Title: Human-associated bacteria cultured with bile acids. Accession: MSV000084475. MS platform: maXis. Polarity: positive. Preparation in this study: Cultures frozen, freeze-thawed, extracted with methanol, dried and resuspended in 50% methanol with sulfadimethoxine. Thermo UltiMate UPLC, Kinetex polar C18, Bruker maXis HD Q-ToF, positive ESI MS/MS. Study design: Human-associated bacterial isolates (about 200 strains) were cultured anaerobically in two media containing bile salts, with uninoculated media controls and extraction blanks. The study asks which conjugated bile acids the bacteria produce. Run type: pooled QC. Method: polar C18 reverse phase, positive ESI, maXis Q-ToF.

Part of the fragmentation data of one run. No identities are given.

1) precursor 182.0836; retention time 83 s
strong (>30%): 97.969
medium (5-30%): 95.972 97.938 100.931 107.948 111.947 113.963 118.940 126.966 128.937 131.974 136.952 141.961 142.956 148.977 150.953 152.951 162.058

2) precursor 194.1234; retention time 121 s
strong (>30%): 107.050 135.044
medium (5-30%): 86.963 90.907 95.047 98.062 107.906 118.067 121.061 133.066 143.935 150.000 150.977 154.075 177.093 178.925 180.909 187.952

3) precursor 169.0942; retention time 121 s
strong (>30%): 84.959
medium (5-30%): 97.082 98.056 99.059 100.990 121.086 122.062 141.101 148.970 167.044

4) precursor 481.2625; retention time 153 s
strong (>30%): 481.259
medium (5-30%): 80.948 125.032 155.000 185.014 216.921 229.126 271.123 278.976 288.112 305.796 331.218 341.253 376.211 383.403 403.717 429.155 431.168

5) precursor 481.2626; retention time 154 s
strong (>30%): 481.269
medium (5-30%): 88.931 129.047 134.924 155.993 178.895 208.990 250.930 258.852 271.014 288.934 308.844 314.997 326.938 355.225 392.301 393.975 401.222

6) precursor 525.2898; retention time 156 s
strong (>30%): 525.291
medium (5-30%): 90.977 115.959 194.943 209.121 227.100 272.908 303.049 307.962 325.197 340.911 350.408 351.054 376.924 412.104 420.358 427.443 440.095

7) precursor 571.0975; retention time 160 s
strong (>30%): 301.073
medium (5-30%): 293.014 302.075
weak (<5%): 226.025 279.090 294.013 303.068

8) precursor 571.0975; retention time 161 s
strong (>30%): 301.073
medium (5-30%): 279.091 293.013 302.077 303.073
weak (<5%): 186.034 204.044 226.024 326.990

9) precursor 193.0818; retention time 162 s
strong (>30%): 107.049 135.044
medium (5-30%): 75.909 98.062 105.070 113.909 121.067 124.968 137.023 142.018 150.931 154.017 164.111 171.981

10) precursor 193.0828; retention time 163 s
strong (>30%): 107.049 135.043
medium (5-30%): 77.037 108.054 112.949 128.929 132.084 155.059 173.979 177.105
weak (<5%): 90.904 103.052 150.012

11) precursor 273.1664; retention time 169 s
strong (>30%): 92.051 273.165
medium (5-30%): 80.050 99.989 108.046 115.959 116.029 137.006 152.065 155.971 170.955 183.041 217.001 224.998 227.103 271.032 271.120 271.148

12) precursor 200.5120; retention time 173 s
strong (>30%): 92.053 108.042 156.013 167.961 185.975
medium (5-30%): 76.929 93.056 96.961 107.057 127.038 140.018 152.951 169.963 176.976 187.972 189.010 190.968 194.988

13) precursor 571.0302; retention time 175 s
strong (>30%): 156.011 285.021 287.018
medium (5-30%): 92.049 108.044 286.021 358.986
weak (<5%): 132.015 155.935 157.017 169.129 171.079 205.124 246.063 282.920 288.019 322.969 378.002

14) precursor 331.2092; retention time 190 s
strong (>30%): 331.210
medium (5-30%): 78.925 84.958 88.041 88.999 90.976 115.960 146.860 154.009 175.906 189.958 191.061 223.945 233.093 239.930 253.074 263.081 265.095

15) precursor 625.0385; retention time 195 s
strong (>30%): 622.028
medium (5-30%): 477.990 540.007 623.031
weak (<5%): 331.953 393.971 413.977 455.988 475.994 541.012 558.016

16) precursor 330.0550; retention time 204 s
strong (>30%): 190.118 201.866 204.012 212.843 240.005 311.080
medium (5-30%): 195.964 201.062 212.119 224.009 228.022 234.907 246.940 252.927 273.863 282.067 287.068 319.351

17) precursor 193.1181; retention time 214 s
strong (>30%): 107.049 135.044
medium (5-30%): 76.927 79.055 83.929 95.011 97.994 109.960 114.919 116.932 133.064 134.010 136.049 136.098 150.935 163.035 172.065 175.098

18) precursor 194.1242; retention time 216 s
strong (>30%): 107.048 135.045
medium (5-30%): 83.979 98.977 108.054 117.068 119.010 136.048 136.930 138.053 153.038 163.004 168.925 178.039
weak (<5%): 106.972

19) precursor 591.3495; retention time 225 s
strong (>30%): 278.190
medium (5-30%): 91.055 105.068 140.075 233.134 279.191 306.954
weak (<5%): 130.051 156.087 191.093 214.912 234.139 250.163 278.098 300.167 384.921 503.065 582.039

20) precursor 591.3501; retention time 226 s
strong (>30%): 278.191
medium (5-30%): 105.069 233.132 279.192
weak (<5%): 91.053 117.070 129.070 142.940 191.082

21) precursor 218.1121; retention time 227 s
strong (>30%): 202.080 203.085 218.109
medium (5-30%): 91.055 92.901 97.967 98.069 102.966 128.936 150.891 150.992 151.937 152.948 159.032 174.086 179.084 212.799 216.086

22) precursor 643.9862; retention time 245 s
strong (>30%): 143.116 214.920 217.021 226.952 324.854 337.925 375.014 401.963 426.200 448.854 461.892 473.006 496.785 512.243 526.904 585.035 602.028 634.336

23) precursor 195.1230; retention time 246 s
strong (>30%): 107.048 135.043
medium (5-30%): 77.043 94.896 98.062 105.049 108.051 136.047 140.947 141.135 154.075 155.005 156.011 156.962 159.052 169.960
weak (<5%): 124.109

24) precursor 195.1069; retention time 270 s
strong (>30%): 107.052 135.044
medium (5-30%): 98.058 107.927 108.052 124.110 126.046 130.054 135.022 136.049 149.962 154.073 170.965 178.137
weak (<5%): 116.985

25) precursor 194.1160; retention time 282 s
strong (>30%): 107.049 135.045
medium (5-30%): 79.054 81.035 106.074 116.933 120.031 123.011 135.099 136.046 150.896 168.944 194.114

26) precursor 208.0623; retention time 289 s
strong (>30%): 84.958 108.010 112.990 121.062 135.046 141.053 150.070 152.061 164.944 175.040 178.885 183.151 184.968 192.003 206.062
medium (5-30%): 148.072

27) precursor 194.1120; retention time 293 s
strong (>30%): 107.048 135.045
medium (5-30%): 93.071 109.929 132.973 134.939 152.118 185.035 192.106
weak (<5%): 90.903 108.050 136.062

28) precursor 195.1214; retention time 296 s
strong (>30%): 107.048 135.044
medium (5-30%): 96.050 99.001 99.989 108.052 124.113 129.020 141.936 150.062 195.120
weak (<5%): 181.003

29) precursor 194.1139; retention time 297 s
strong (>30%): 107.049 135.044
medium (5-30%): 84.961 91.057 98.059 99.006 105.068 107.129 108.051 136.048 136.088 143.995 147.096 157.100 194.117
weak (<5%): 136.112

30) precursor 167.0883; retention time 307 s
strong (>30%): 84.960
medium (5-30%): 93.055 98.987 102.967 103.055 105.047 120.078 128.967 143.993
